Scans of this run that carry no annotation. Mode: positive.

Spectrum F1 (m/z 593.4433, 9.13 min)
77.0053 (8), 87.0414 (11), 88.0511 (9), 108.0816 (9), 117.0902 (100), 124.0878 (8), 137.0538 (9), 146.1141 (10), 159.1365 (9), 175.1312 (31), 176.9637 (9), 186.1257 (19), 215.1353 (9), 215.1879 (10), 223.0545 (9), 233.1739 (27), 244.1641 (18), 246.9387 (9), 261.9052 (10), 262.1982 (9), 302.2097 (10), 310.3096 (42), 429.2943 (13), 505.3427 (16), 590.0679 (24), 590.3996 (19), 591.1719 (9), 591.3814 (11)

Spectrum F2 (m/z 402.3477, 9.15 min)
89.0578 (10), 136.0519 (36), 137.0359 (10), 137.0568 (30), 149.0631 (6), 163.0751 (8), 177.0895 (6), 178.0904 (8), 189.0738 (7), 189.1677 (9), 192.1150 (10), 199.0746 (12), 206.1280 (15), 257.1111 (11), 269.1350 (9), 331.1911 (10), 341.1884 (9), 343.2367 (15), 359.2932 (7), 375.1507 (7), 399.3116 (6), 400.3229 (19), 400.4073 (9), 402.3495 (100)

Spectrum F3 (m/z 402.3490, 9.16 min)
85.1022 (3), 125.0612 (2), 131.0655 (2), 136.0324 (3), 136.0518 (3), 137.0592 (23), 138.0632 (11), 150.0686 (9), 173.1003 (3), 177.0910 (21), 178.0929 (4), 191.1049 (4), 195.1212 (3), 207.1145 (2), 249.2179 (2), 345.2838 (3), 359.2872 (2), 388.0022 (2), 400.2249 (4), 402.3492 (100)

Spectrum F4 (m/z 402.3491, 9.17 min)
108.0577 (1), 111.1143 (2), 120.0588 (1), 121.0660 (2), 131.0928 (1), 136.0517 (10), 137.0593 (32), 138.0658 (13), 144.0592 (1), 149.0564 (1), 149.0962 (2), 150.0687 (5), 161.0566 (1), 162.0643 (3), 163.0763 (2), 175.9826 (1), 177.0907 (22), 178.0981 (1), 179.0956 (1), 191.1039 (3), 192.1150 (2), 205.1219 (1), 221.1457 (1), 373.3144 (1), 400.2485 (1), 400.2875 (1), 400.3637 (1), 402.3501 (100)

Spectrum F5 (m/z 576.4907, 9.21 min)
87.0468 (21), 113.0367 (15), 115.0763 (9), 116.9934 (9), 117.0889 (15), 157.1223 (18), 175.1316 (11), 186.1219 (21), 199.1631 (10), 203.1271 (11), 227.1406 (9), 227.1983 (100), 228.2066 (26), 246.9322 (11), 247.2084 (12), 295.2774 (16), 296.2036 (10), 299.3009 (21), 310.3137 (15), 331.2267 (12), 334.2921 (12), 396.3096 (12), 487.1925 (19), 528.3616 (9), 551.8696 (10), 573.3634 (21), 574.3746 (31), 574.4797 (12)

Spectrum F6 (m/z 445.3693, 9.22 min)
111.0793 (12), 113.1334 (12), 123.1214 (10), 131.0806 (12), 136.0839 (9), 145.1047 (9), 149.0251 (42), 165.0881 (17), 167.0338 (18), 171.1177 (10), 176.0770 (9), 177.1604 (16), 179.0770 (11), 179.0997 (10), 184.8934 (12), 193.0864 (9), 218.1253 (12), 249.1896 (9), 289.2838 (17), 319.2324 (15), 342.2043 (10), 399.2312 (14), 417.3614 (10), 418.3746 (9), 427.3414 (11), 428.3563 (26), 443.3361 (100), 445.3683 (53)

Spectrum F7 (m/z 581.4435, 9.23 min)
88.0448 (3), 115.0748 (3), 126.1373 (4), 147.1142 (3), 150.0574 (3), 163.8236 (4), 185.1526 (3), 197.1483 (3), 201.1778 (3), 221.1962 (4), 227.2061 (4), 245.1156 (3), 263.0134 (3), 282.2788 (7), 283.2766 (4), 299.1738 (3), 310.3132 (3), 323.3141 (6), 324.2912 (7), 325.2950 (3), 413.0505 (3), 464.1179 (3), 510.3394 (3), 558.0168 (5), 578.4160 (3), 579.2597 (4), 579.5538 (9), 581.4399 (100)

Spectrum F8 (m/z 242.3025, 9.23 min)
85.0670 (18), 85.1002 (100), 121.0746 (16), 142.1198 (19), 184.1794 (28)

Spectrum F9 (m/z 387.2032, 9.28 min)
95.0096 (6), 97.0645 (8), 151.1114 (5), 251.0057 (6), 252.9700 (5), 255.2296 (5), 279.2168 (10), 293.0829 (4), 299.0706 (6), 304.2352 (7), 321.3148 (6), 327.2742 (4), 341.1968 (26), 385.2565 (60), 385.3091 (4), 387.1978 (100)

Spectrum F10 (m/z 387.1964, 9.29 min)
133.0885 (7), 137.1294 (4), 139.1108 (7), 147.1088 (7), 163.1165 (9), 183.0961 (8), 190.9080 (6), 238.9977 (4), 272.0714 (5), 287.1474 (5), 339.3501 (5), 340.3674 (8), 341.1882 (11), 342.1784 (6), 342.2055 (4), 367.0042 (8), 385.1792 (5), 385.2577 (36), 385.3636 (6), 387.1957 (100)

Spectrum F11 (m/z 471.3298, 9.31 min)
89.0588 (7), 189.0858 (5), 244.0986 (10), 268.2971 (10), 269.2988 (11), 279.1411 (5), 285.8088 (9), 311.1727 (7), 333.1048 (6), 334.1019 (5), 381.2090 (6), 393.0434 (9), 468.2794 (7), 468.4245 (8), 468.5707 (7), 468.8265 (6), 469.4237 (6), 471.3303 (100)

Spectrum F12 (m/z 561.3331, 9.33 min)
110.0646 (7), 124.0877 (21), 133.0839 (7), 160.1382 (5), 185.1298 (4), 185.1542 (5), 190.9052 (6), 207.2112 (6), 239.1566 (6), 259.1329 (4), 282.2797 (83), 283.2774 (11), 299.3055 (8), 309.3275 (21), 310.3111 (100), 327.2932 (5), 327.3427 (14), 414.4174 (6), 463.2521 (5), 515.3132 (6), 543.4793 (7), 556.6050 (5), 558.4534 (14), 558.5139 (5), 558.9838 (5), 559.3761 (51), 559.4497 (17), 559.5183 (12)

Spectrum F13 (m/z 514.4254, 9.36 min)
84.0345 (6), 98.9835 (8), 133.1015 (5), 135.0856 (7), 149.1315 (5), 181.9930 (8), 196.1748 (6), 201.1634 (6), 252.2605 (7), 253.2717 (5), 265.1984 (5), 270.3165 (5), 271.2769 (5), 283.2614 (5), 290.8320 (10), 315.3020 (5), 343.3058 (5), 386.3826 (7), 431.3177 (5), 448.7294 (7), 466.4014 (6), 467.4148 (5), 495.4951 (8), 511.3221 (6), 512.4165 (5), 512.4580 (5), 512.5059 (6), 514.4181 (100)

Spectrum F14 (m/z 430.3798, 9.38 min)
83.0901 (10), 95.0827 (26), 98.9833 (17), 121.0664 (11), 129.0814 (13), 135.0849 (14), 137.0616 (13), 137.0938 (12), 149.0957 (29), 151.0729 (46), 163.1098 (12), 164.1219 (11), 165.0558 (15), 165.0921 (100), 166.0932 (36), 167.0715 (37), 177.0903 (30), 191.1072 (28), 203.1192 (11), 205.1233 (12), 217.1987 (11), 219.1360 (16), 243.1943 (11), 245.1463 (11), 301.2474 (11), 413.3331 (21), 427.2460 (12), 427.3073 (12)

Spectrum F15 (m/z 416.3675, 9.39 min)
81.0349 (6), 85.9707 (4), 87.0063 (3), 95.0778 (7), 119.0877 (8), 120.0839 (4), 122.0723 (4), 125.1153 (3), 135.0800 (7), 145.0998 (4), 146.0733 (5), 147.1187 (6), 150.0701 (30), 151.0749 (100), 152.0641 (3), 165.0920 (3), 191.1045 (26), 192.1117 (4), 205.1251 (11), 219.1401 (6), 220.0712 (4), 229.1573 (7), 373.2570 (5), 413.3830 (3), 414.2965 (8), 414.3388 (4), 414.3657 (6), 416.3664 (96)

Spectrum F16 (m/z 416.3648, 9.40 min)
82.0760 (1), 95.0403 (1), 95.0899 (1), 121.0643 (1), 122.0725 (3), 123.0817 (2), 124.0799 (1), 128.0616 (1), 135.0788 (1), 147.0753 (1), 149.0973 (1), 150.0685 (13), 151.0744 (42), 152.0813 (4), 153.0811 (1), 161.0555 (1), 163.0729 (2), 164.0817 (4), 175.1273 (1), 177.0904 (6), 179.1106 (1), 190.9127 (2), 191.1080 (15), 205.1248 (2), 261.1830 (2), 399.3771 (1), 414.3042 (4), 416.3654 (100)

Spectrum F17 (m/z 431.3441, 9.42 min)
83.0843 (4), 98.9841 (100), 99.1169 (3), 116.9956 (5), 137.0623 (4), 139.0762 (6), 151.0786 (6), 157.1069 (4), 163.1149 (6), 165.0561 (7), 165.0880 (15), 165.1637 (3), 167.0711 (21), 168.0751 (7), 169.0780 (4), 177.0914 (9), 179.0680 (4), 179.1754 (4), 187.1471 (3), 203.1108 (5), 215.1477 (3), 221.1154 (7), 267.1674 (5), 276.2118 (4), 345.2796 (6), 413.3293 (8), 429.3107 (19), 429.3710 (37)

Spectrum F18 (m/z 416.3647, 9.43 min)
83.0846 (1), 122.0701 (1), 123.0797 (2), 135.0813 (1), 149.0965 (1), 150.0675 (11), 151.0752 (55), 152.0797 (8), 163.0740 (1), 163.1108 (1), 164.0831 (1), 165.0899 (1), 175.0751 (1), 177.0916 (4), 178.0923 (1), 191.1064 (13), 192.1107 (2), 205.1204 (4), 219.1360 (1), 416.3643 (100)

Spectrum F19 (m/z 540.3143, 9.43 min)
87.0467 (32), 219.9774 (16), 223.0638 (15), 233.1810 (11), 250.9989 (62), 253.0170 (21), 254.0177 (10), 264.1859 (10), 267.0055 (13), 275.0470 (13), 281.2959 (39), 282.2769 (100), 283.2744 (27), 288.0260 (11), 353.1642 (15), 415.1879 (11), 461.2645 (11), 463.2719 (11), 464.2659 (13), 481.2798 (21), 482.2849 (16), 499.2787 (15), 517.2925 (11), 524.5057 (15), 537.5347 (68), 537.5836 (16), 538.5387 (40), 540.3156 (71)

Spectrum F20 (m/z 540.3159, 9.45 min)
87.0437 (12), 91.0185 (9), 123.0575 (8), 162.9039 (9), 169.0403 (9), 226.2569 (8), 239.0034 (7), 251.0019 (27), 252.2755 (8), 253.0267 (7), 265.0186 (7), 282.2792 (100), 283.2874 (39), 305.0453 (16), 312.1092 (7), 344.2727 (8), 359.0940 (7), 449.1680 (7), 463.2548 (8), 466.4407 (7), 481.2815 (14), 499.2833 (11), 511.2648 (10), 519.2986 (8), 537.5320 (27), 538.5352 (7), 538.5943 (9), 540.3202 (56)

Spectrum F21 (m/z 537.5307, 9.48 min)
87.0456 (7), 117.0854 (10), 131.0877 (7), 161.1115 (6), 198.9057 (10), 203.1331 (7), 206.8767 (7), 223.0672 (5), 224.0684 (6), 225.0403 (11), 249.1411 (6), 254.2520 (14), 255.2352 (7), 281.2940 (17), 282.2801 (100), 283.1788 (6), 283.2300 (6), 283.2817 (17), 285.3004 (6), 299.0638 (6), 299.3045 (18), 331.0763 (8), 354.3879 (7), 357.0705 (13), 373.1690 (7), 427.7996 (6), 534.3696 (12), 537.5340 (41)

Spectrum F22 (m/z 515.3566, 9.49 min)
80.0275 (8), 84.0447 (13), 98.9820 (32), 116.9970 (5), 128.0679 (4), 151.1435 (5), 173.1265 (4), 231.1769 (5), 256.0837 (5), 282.1449 (5), 283.0320 (7), 283.2559 (6), 289.3002 (4), 299.1812 (4), 311.1812 (5), 347.1761 (5), 383.3467 (6), 427.9140 (4), 431.3530 (5), 433.2035 (6), 496.3606 (4), 499.3246 (4), 512.4537 (8), 512.5045 (4), 513.3839 (6), 513.4157 (8), 513.5029 (6), 515.3583 (100)

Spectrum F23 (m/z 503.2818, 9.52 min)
121.0630 (9), 122.0912 (7), 137.1219 (7), 191.8999 (5), 248.9514 (8), 262.2408 (7), 265.2777 (10), 284.2479 (6), 285.1786 (5), 296.2440 (7), 331.2058 (6), 353.2367 (10), 370.3612 (6), 379.2149 (5), 400.2295 (5), 421.2169 (5), 443.2437 (6), 443.3373 (6), 453.4999 (5), 457.2031 (6), 457.2712 (7), 458.2786 (6), 459.3109 (8), 500.3922 (6), 501.3100 (11), 501.3358 (12), 501.3772 (16), 503.2834 (100)

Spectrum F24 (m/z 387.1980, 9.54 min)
109.0496 (6), 124.0848 (4), 146.1096 (8), 167.0549 (5), 184.8919 (6), 215.1577 (4), 239.1134 (4), 284.8973 (5), 307.1300 (7), 338.3490 (4), 339.3547 (8), 341.1884 (10), 342.2042 (5), 351.2032 (4), 370.2730 (5), 371.2222 (10), 385.2522 (34), 385.2968 (5), 385.3533 (7), 387.1978 (100)

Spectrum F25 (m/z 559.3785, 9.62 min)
84.0441 (5), 87.0455 (4), 124.0703 (8), 124.0880 (17), 155.0617 (6), 163.1504 (4), 175.1358 (5), 190.9040 (5), 203.1395 (6), 245.8270 (4), 263.0497 (5), 275.1392 (5), 314.0306 (6), 323.1747 (5), 331.1638 (5), 331.3112 (6), 377.0856 (5), 404.2423 (5), 431.2864 (4), 474.0362 (4), 475.3054 (4), 503.3190 (6), 513.3430 (4), 515.3168 (16), 549.1211 (5), 556.3736 (7), 556.4199 (7), 559.3830 (100)

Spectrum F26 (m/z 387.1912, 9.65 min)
74.9271 (12), 85.0610 (9), 178.1652 (8), 283.1486 (8), 304.3027 (7), 340.9643 (14), 341.1958 (23), 342.1939 (5), 371.2428 (6), 385.2162 (7), 385.2549 (58), 385.2911 (16), 387.1960 (100)

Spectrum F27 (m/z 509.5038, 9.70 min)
89.0607 (5), 205.1883 (3), 214.7809 (4), 226.1933 (4), 228.2266 (4), 243.2437 (5), 244.2482 (4), 253.2626 (21), 254.2482 (100), 255.2518 (15), 255.2811 (4), 256.2512 (4), 271.2719 (26), 272.2899 (3), 281.2937 (17), 282.2220 (3), 282.2800 (66), 283.2801 (36), 284.2982 (3), 299.3059 (17), 309.3245 (4), 310.3082 (13), 352.3072 (3), 458.2715 (3), 491.4261 (3), 506.5518 (5), 507.3324 (3), 509.5071 (99)

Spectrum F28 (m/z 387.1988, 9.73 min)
107.0761 (8), 184.8886 (10), 189.1647 (5), 193.1597 (9), 193.1921 (4), 199.0954 (6), 283.1462 (4), 323.3141 (7), 332.2426 (7), 339.3044 (5), 341.1831 (15), 341.2220 (5), 346.9902 (7), 370.1545 (7), 385.1035 (9), 385.2528 (26), 385.2921 (9), 385.3467 (6), 387.1973 (100)

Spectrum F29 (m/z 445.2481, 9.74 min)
97.1019 (7), 105.0328 (4), 165.0878 (3), 177.0477 (3), 181.1164 (4), 201.1598 (3), 219.1380 (4), 231.1335 (4), 235.1765 (3), 247.1740 (3), 269.3115 (3), 284.2119 (3), 296.3289 (3), 296.8287 (6), 299.2546 (5), 307.2962 (3), 341.1887 (11), 343.0024 (3), 345.2909 (5), 399.2335 (21), 400.2382 (3), 402.8200 (3), 417.3665 (3), 427.3535 (7), 441.7410 (5), 442.3683 (5), 443.3320 (35), 445.2423 (100)

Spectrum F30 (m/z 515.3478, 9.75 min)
80.0498 (7), 84.0428 (12), 98.9837 (23), 128.0691 (7), 133.0835 (7), 205.0651 (10), 208.9080 (9), 212.0988 (5), 247.2364 (7), 256.2659 (6), 257.2649 (9), 283.2659 (6), 304.0863 (6), 307.1721 (5), 317.2125 (5), 341.0352 (5), 350.1640 (5), 372.2384 (5), 408.4297 (10), 467.3720 (6), 469.3003 (9), 471.4485 (6), 497.4884 (6), 512.4479 (12), 513.3317 (5), 513.3865 (9), 513.4954 (9), 515.3528 (100)

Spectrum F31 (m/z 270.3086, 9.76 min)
128.1117 (97), 146.9480 (100), 219.0582 (42)

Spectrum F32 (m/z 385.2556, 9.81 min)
83.0504 (9), 87.0476 (15), 117.0840 (12), 121.0988 (12), 127.1482 (14), 193.1938 (7), 283.1521 (11), 322.3061 (9), 323.3238 (7), 338.3409 (18), 339.3363 (13), 340.3456 (15), 341.1891 (16), 380.4081 (10), 383.1573 (12), 383.2794 (22), 383.3435 (26), 383.7385 (7), 385.2589 (100)

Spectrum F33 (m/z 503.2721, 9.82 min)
191.1769 (29), 261.1464 (37), 298.6876 (47), 318.7664 (26), 356.8860 (44), 385.2613 (29), 391.8249 (29), 399.6779 (26), 457.2733 (90), 471.3187 (23), 500.3661 (23), 501.3407 (100), 501.4949 (46)

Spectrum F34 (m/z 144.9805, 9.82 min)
85.0388 (4), 121.9660 (100), 131.9610 (23), 144.9822 (25)

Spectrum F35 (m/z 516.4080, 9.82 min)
84.0456 (35), 98.9808 (100), 100.9860 (58), 116.9956 (39), 121.0623 (45), 145.1030 (42), 163.1428 (34), 177.1134 (55), 208.1055 (53), 229.1938 (45), 254.1376 (34), 261.2509 (26), 291.1075 (34), 291.3092 (55), 351.0039 (29), 351.1966 (84), 383.3373 (42), 386.3559 (31), 412.2443 (37), 436.3473 (34), 447.0168 (37), 449.1036 (52), 459.7818 (29), 469.3207 (47), 470.3055 (32), 472.3286 (31), 473.2894 (40), 499.4010 (34)

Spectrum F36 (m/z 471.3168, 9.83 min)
84.0453 (78), 137.1299 (56), 251.0428 (76), 282.8215 (59), 287.2719 (71), 307.1038 (49), 315.1914 (80), 337.1447 (46), 410.1876 (51), 423.3274 (59), 445.2153 (61), 468.3589 (51), 468.4586 (61), 469.1438 (49), 469.1806 (54), 469.2286 (39), 469.2959 (59), 469.4024 (100)

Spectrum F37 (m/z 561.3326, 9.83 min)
98.9847 (4), 99.0842 (6), 124.0932 (7), 142.1209 (6), 169.0466 (5), 189.1578 (6), 221.1579 (4), 240.1102 (4), 264.2489 (6), 281.2937 (9), 282.2815 (15), 306.7984 (3), 310.3141 (14), 379.1281 (6), 455.1769 (4), 473.2574 (7), 486.2262 (4), 514.4016 (5), 515.3198 (3), 516.3170 (8), 516.8518 (5), 531.2808 (4), 558.4093 (5), 558.4728 (7), 559.2723 (4), 559.3188 (7), 559.3782 (100), 559.5154 (23)

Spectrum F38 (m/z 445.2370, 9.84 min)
109.0997 (7), 110.8535 (4), 114.0501 (5), 245.1967 (7), 247.8578 (8), 249.1808 (5), 277.0839 (4), 331.1352 (6), 341.1964 (6), 342.0768 (7), 399.2305 (28), 400.3656 (4), 428.3549 (4), 443.3044 (28), 443.3332 (54), 445.2376 (100)

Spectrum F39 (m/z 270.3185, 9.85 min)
85.0991 (7), 101.0713 (9), 165.1116 (7), 254.1765 (5), 270.3160 (100)

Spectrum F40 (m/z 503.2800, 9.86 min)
122.0661 (4), 207.1172 (4), 224.1531 (4), 254.2489 (5), 281.1028 (5), 367.1967 (6), 445.2686 (5), 455.2072 (6), 457.2722 (11), 459.3403 (5), 463.3831 (5), 486.4055 (5), 501.3435 (30), 503.2825 (100)

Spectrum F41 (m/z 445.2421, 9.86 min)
84.0447 (3), 159.0825 (3), 165.0918 (8), 175.0492 (4), 205.1637 (3), 291.1919 (5), 399.2383 (11), 400.2376 (11), 401.2225 (4), 403.3502 (4), 418.3961 (5), 443.2122 (6), 443.2514 (4), 443.2863 (6), 443.3351 (29), 445.2417 (100)

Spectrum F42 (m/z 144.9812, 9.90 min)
118.9694 (6), 121.9655 (100), 131.9616 (16), 144.9834 (28)

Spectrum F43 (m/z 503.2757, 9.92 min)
139.0072 (5), 142.9390 (5), 227.0889 (5), 240.1069 (3), 264.2726 (3), 285.0160 (3), 311.3054 (4), 357.1847 (5), 399.2280 (4), 400.2435 (3), 401.2507 (10), 437.2031 (4), 437.9682 (3), 445.2499 (3), 457.2778 (15), 484.4479 (4), 485.3676 (5), 500.3753 (5), 500.4435 (4), 501.3398 (17), 503.2824 (100)

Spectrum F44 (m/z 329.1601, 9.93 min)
90.9773 (8), 96.0200 (8), 189.0995 (8), 212.1951 (6), 250.9950 (7), 268.9568 (7), 282.2784 (6), 283.1497 (13), 284.1811 (8), 286.9044 (18), 318.1181 (9), 327.2076 (9), 327.2683 (4), 329.1570 (100)

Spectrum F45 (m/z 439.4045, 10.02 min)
85.0964 (12), 87.0434 (23), 98.9844 (100), 100.9890 (9), 133.0787 (8), 185.0548 (12), 231.2124 (10), 270.3129 (10), 285.2373 (11), 332.9433 (10), 414.9830 (15), 437.1868 (25), 437.2381 (57), 439.4040 (81)

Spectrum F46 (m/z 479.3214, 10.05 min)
82.9457 (8), 85.1015 (6), 98.9850 (19), 169.1932 (4), 177.1150 (5), 197.1308 (6), 254.2816 (5), 259.2077 (7), 267.1698 (13), 311.1356 (8), 355.0815 (4), 383.2977 (6), 384.1788 (5), 419.2260 (9), 421.1869 (5), 435.3477 (9), 436.3705 (5), 459.4106 (6), 461.2476 (6), 465.3802 (4), 476.2889 (4), 477.3111 (5), 477.3969 (5), 479.3220 (100)

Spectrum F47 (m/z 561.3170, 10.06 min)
124.0815 (6), 209.1186 (3), 226.9534 (2), 282.2826 (11), 305.0882 (2), 306.1704 (3), 310.3170 (9), 311.2410 (2), 331.8381 (3), 386.3778 (3), 388.8846 (2), 399.2384 (3), 473.2720 (5), 478.9594 (2), 478.9892 (5), 496.9633 (2), 515.2617 (3), 515.3197 (5), 516.3186 (2), 522.5595 (3), 536.8748 (4), 546.5314 (2), 558.4536 (5), 558.7105 (2), 558.8977 (4), 559.3786 (100), 559.5131 (10), 559.7224 (4)

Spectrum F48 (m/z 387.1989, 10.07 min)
88.0469 (6), 89.0579 (4), 136.1166 (4), 165.1664 (5), 176.8389 (3), 220.0740 (4), 227.1192 (4), 341.2137 (8), 385.1403 (4), 385.2545 (27), 387.1973 (100)

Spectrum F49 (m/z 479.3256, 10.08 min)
98.9819 (35), 133.0858 (13), 144.0893 (8), 169.1967 (14), 203.1744 (10), 227.1990 (10), 257.0712 (15), 267.1568 (7), 270.9851 (11), 311.1354 (35), 311.3029 (13), 312.1405 (7), 312.2540 (11), 330.2799 (12), 421.2217 (7), 422.1960 (6), 435.3737 (16), 466.3674 (10), 479.3196 (100)

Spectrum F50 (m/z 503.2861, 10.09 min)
121.0294 (4), 177.1114 (3), 187.1500 (5), 208.1179 (3), 313.2789 (4), 331.1226 (6), 334.9825 (5), 357.1883 (5), 399.2233 (3), 411.2977 (5), 457.2792 (11), 459.0161 (4), 460.9908 (4), 472.1939 (3), 489.4300 (3), 501.2614 (4), 501.3350 (12), 501.3930 (6), 503.2840 (100)

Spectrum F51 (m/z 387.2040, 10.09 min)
133.0960 (6), 225.1081 (4), 237.0222 (4), 279.7224 (3), 283.1551 (5), 283.2657 (3), 285.1701 (4), 311.2162 (4), 341.1901 (9), 369.1835 (4), 385.2525 (17), 385.3088 (7), 387.1990 (100)

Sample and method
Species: Homo sapiens
Instrument: maXis
Study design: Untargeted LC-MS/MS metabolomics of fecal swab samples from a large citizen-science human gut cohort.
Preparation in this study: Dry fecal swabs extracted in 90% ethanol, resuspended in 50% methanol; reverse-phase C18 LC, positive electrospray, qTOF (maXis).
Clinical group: unhealthy (not otherwise specified)
Material: feces
Extract: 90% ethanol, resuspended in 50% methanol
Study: AmericanGut3K dataset
